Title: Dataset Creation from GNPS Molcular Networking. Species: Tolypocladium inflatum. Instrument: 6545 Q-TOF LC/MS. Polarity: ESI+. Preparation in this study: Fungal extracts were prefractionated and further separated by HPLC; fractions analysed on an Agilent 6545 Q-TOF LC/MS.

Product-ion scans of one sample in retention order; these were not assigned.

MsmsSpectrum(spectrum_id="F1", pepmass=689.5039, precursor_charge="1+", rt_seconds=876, peakList=[
    (689.504, 100),
    (254.198, 22),
    (266.166, 14),
    (85.100, 12),
    (476.376, 8),
    (301.221, 7),
    (307.173, 5),
    (409.235, 3),
    (387.279, 2),
    (344.293, 1)
])

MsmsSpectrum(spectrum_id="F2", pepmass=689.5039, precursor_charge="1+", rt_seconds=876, peakList=[
    (403.291, 100),
    (689.505, 83),
    (404.302, 66),
    (95.085, 32),
    (600.423, 25),
    (389.275, 23),
    (90.063, 20),
    (133.082, 19),
    (367.284, 13),
    (214.228, 11),
    (89.058, 10),
    (389.911, 7),
    (558.444, 7),
    (577.525, 4),
    (289.824, 3)
])

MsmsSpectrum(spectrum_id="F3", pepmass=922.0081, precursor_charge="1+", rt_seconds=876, peakList=[
    (922.011, 100),
    (895.956, 22),
    (87.046, 16),
    (658.989, 8),
    (577.545, 3),
    (879.512, 1)
])

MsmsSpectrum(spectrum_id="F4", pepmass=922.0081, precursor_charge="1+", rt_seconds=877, peakList=[
    (922.005, 100),
    (433.941, 31),
    (383.958, 27),
    (566.946, 24),
    (789.993, 21),
    (541.397, 21),
    (454.937, 20),
    (297.965, 17),
    (377.387, 10),
    (565.967, 8),
    (807.992, 7),
    (629.372, 5),
    (677.987, 5),
    (879.248, 4),
    (453.943, 4)
])

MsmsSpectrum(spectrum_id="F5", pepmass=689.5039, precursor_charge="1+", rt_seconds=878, peakList=[
    (689.510, 100),
    (303.227, 12),
    (403.295, 10),
    (124.044, 6)
])

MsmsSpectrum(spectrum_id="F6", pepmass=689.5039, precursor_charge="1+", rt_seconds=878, peakList=[
    (403.293, 100),
    (689.505, 66),
    (288.276, 41),
    (405.301, 24),
    (613.345, 17),
    (422.329, 17),
    (309.134, 15),
    (404.043, 4),
    (403.908, 3),
    (417.408, 3)
])

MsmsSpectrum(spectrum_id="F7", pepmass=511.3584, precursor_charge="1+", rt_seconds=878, peakList=[
    (511.360, 100),
    (217.099, 21),
    (206.092, 17),
    (253.271, 16),
    (268.264, 12),
    (273.185, 8),
    (133.084, 8),
    (229.079, 8),
    (284.184, 2)
])

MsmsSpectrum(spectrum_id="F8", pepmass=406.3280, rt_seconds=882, peakList=[
    (406.328, 100),
    (360.321, 36),
    (361.328, 36),
    (388.296, 20),
    (93.071, 17),
    (320.185, 16),
    (361.196, 14),
    (297.044, 11),
    (151.145, 8),
    (248.163, 5)
])

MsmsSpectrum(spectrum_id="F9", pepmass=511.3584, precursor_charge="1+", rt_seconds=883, peakList=[
    (511.360, 100),
    (101.074, 22),
    (71.086, 20),
    (143.073, 18),
    (161.063, 15),
    (117.090, 12),
    (256.266, 11),
    (113.060, 10),
    (213.226, 9),
    (133.087, 7),
    (477.336, 5),
    (303.178, 4),
    (102.065, 3)
])

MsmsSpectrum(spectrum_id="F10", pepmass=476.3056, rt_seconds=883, peakList=[
    (459.263, 100),
    (219.120, 86),
    (89.061, 67),
    (235.131, 24),
    (363.171, 23),
    (133.087, 21),
    (353.295, 8),
    (459.318, 4)
])

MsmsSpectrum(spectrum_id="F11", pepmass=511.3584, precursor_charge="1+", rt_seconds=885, peakList=[
    (511.358, 100),
    (257.245, 22),
    (466.263, 18),
    (495.388, 11),
    (503.304, 8),
    (494.254, 4)
])

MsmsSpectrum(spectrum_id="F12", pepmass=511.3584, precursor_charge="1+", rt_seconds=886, peakList=[
    (69.070, 100),
    (89.058, 53),
    (283.260, 46),
    (256.267, 28),
    (424.051, 25),
    (406.735, 24),
    (267.116, 23),
    (311.292, 21),
    (283.239, 18),
    (95.083, 16),
    (171.111, 15),
    (132.083, 14),
    (284.270, 11),
    (407.732, 10),
    (161.058, 8)
])
